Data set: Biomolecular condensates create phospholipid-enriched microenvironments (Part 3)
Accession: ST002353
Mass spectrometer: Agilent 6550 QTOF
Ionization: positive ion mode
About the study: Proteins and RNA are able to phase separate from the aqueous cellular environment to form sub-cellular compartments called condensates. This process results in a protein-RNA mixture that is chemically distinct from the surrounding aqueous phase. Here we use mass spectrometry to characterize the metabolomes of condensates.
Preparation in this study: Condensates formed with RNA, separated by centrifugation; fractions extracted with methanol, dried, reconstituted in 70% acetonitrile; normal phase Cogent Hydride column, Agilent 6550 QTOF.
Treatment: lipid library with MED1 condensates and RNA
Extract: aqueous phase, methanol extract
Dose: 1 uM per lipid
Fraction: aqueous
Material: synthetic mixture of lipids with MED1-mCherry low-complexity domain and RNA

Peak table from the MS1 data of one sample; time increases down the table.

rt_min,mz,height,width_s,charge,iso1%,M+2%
1.60,237.222,2.1e4,11,-,-,-
1.60,930.191,1.6e4,7,-,-,-
1.60,396.260,1.5e4,6,-,-,-
1.60,113.060,1.4e4,10,-,-,-
1.60,355.207,1.1e4,4,-,-,-
1.61,242.213,3.9e4,16,-,-,-
1.61,175.149,3.3e4,8,-,-,-
1.61,95.086,3.1e4,20,-,-,-
1.61,386.327,3.0e4,10,-,-,-
1.61,109.102,2.4e4,11,-,-,-
1.61,295.188,2.4e4,6,-,-,-
1.61,295.226,2.4e4,6,-,-,-
1.61,254.176,2.2e4,8,-,-,-
1.61,213.186,2.0e4,10,-,-,-
1.61,348.203,1.9e4,6,-,-,-
1.61,391.285,1.6e4,9,-,-,-
1.61,291.262,1.5e4,8,-,-,-
1.61,301.090,1.5e4,8,-,-,-
1.61,212.170,1.5e4,7,-,-,-
1.61,318.192,1.4e4,8,-,-,-
1.61,121.102,1.4e4,9,-,-,-
1.61,269.139,1.4e4,8,-,-,-
1.61,225.114,1.3e4,6,-,-,-
1.61,223.170,1.3e4,8,-,-,-
1.61,332.206,1.3e4,7,-,-,-
1.61,251.201,1.3e4,8,-,-,-
1.61,239.128,1.2e4,7,-,-,-
1.61,196.171,1.2e4,7,-,-,-
1.61,259.158,1.2e4,5,-,-,-
1.61,382.297,1.2e4,4,-,-,-
1.61,123.118,1.2e4,8,-,-,-
1.61,111.045,1.2e4,7,-,-,-
1.61,277.247,1.1e4,5,-,-,-
1.61,219.175,1.1e4,7,-,-,-
1.61,337.203,1.1e4,7,-,-,-
1.61,390.208,1.0e4,5,-,-,-
1.61,288.183,9.9e3,5,-,-,-
1.61,222.121,9.6e3,5,-,-,-
1.61,151.112,9.6e3,7,-,-,-
1.61,278.176,8.7e3,6,-,-,-
1.61,283.190,8.6e3,6,-,-,-
1.61,300.256,8.4e3,6,-,-,-
1.63,272.223,3.0e4,19,-,-,-
1.63,250.180,3.0e4,7,-,-,-
1.63,232.135,2.6e4,9,-,-,-
1.63,317.057,2.6e4,10,-,-,-
1.63,304.177,2.3e4,6,-,-,-
1.63,169.087,2.2e4,9,-,-,-
1.63,263.236,2.1e4,19,-,-,-
1.63,97.065,2.0e4,34,-,-,-
1.63,239.164,2.0e4,8,-,-,-
1.63,241.217,2.0e4,9,-,-,-
1.63,332.182,2.0e4,6,-,-,-
1.63,241.182,1.9e4,9,-,-,-
1.63,211.134,1.8e4,19,-,-,-
1.63,336.203,1.6e4,7,-,-,-
1.63,283.227,1.6e4,8,-,-,-
1.63,89.071,1.6e4,9,-,-,-
1.63,311.258,1.6e4,8,-,-,-
1.63,240.197,1.6e4,9,-,-,-
1.63,167.108,1.6e4,8,-,-,-
1.63,323.186,1.6e4,9,-,-,-
1.63,370.260,1.5e4,8,-,-,-
1.63,286.246,1.5e4,6,-,-,-
1.63,342.227,1.5e4,8,-,-,-
1.63,325.275,1.5e4,8,-,-,-
1.63,271.195,1.5e4,7,-,-,-
1.63,354.286,1.5e4,6,-,-,-
1.63,197.155,1.4e4,7,-,-,-
1.63,137.097,1.4e4,8,-,-,-
1.63,230.176,1.3e4,7,-,-,-
1.63,341.270,1.3e4,8,-,-,-
1.63,301.167,1.3e4,6,-,-,-
1.63,111.081,1.3e4,7,-,-,-
1.63,229.146,1.3e4,8,-,-,-
1.63,165.055,1.2e4,6,-,-,-
1.63,255.125,1.2e4,5,-,-,-
1.63,327.255,1.2e4,7,-,-,-
1.63,149.061,1.2e4,7,-,-,-
1.63,283.156,1.2e4,7,-,-,-
1.63,253.180,1.2e4,7,-,-,-
1.63,199.135,1.2e4,5,-,-,-
1.63,314.271,1.2e4,6,-,-,-
1.63,246.172,1.2e4,8,-,-,-
1.63,161.097,1.1e4,6,-,-,-
1.63,243.125,1.1e4,5,-,-,-
1.63,165.092,1.1e4,6,-,-,-
1.63,171.104,1.1e4,7,-,-,-
1.63,275.165,1.0e4,6,-,-,-
1.63,215.130,1.0e4,7,-,-,-
1.63,335.222,1.0e4,7,-,-,-
1.63,335.189,1.0e4,5,-,-,-
1.63,179.108,1.0e4,7,-,-,-
1.63,223.135,9.9e3,5,-,-,-
1.63,342.302,9.7e3,6,-,-,-
1.63,341.306,9.7e3,5,-,-,-
1.63,139.076,9.5e3,6,-,-,-
1.63,119.086,9.3e3,5,-,-,-
1.63,133.102,9.2e3,6,-,-,-
1.63,109.065,8.9e3,6,-,-,-
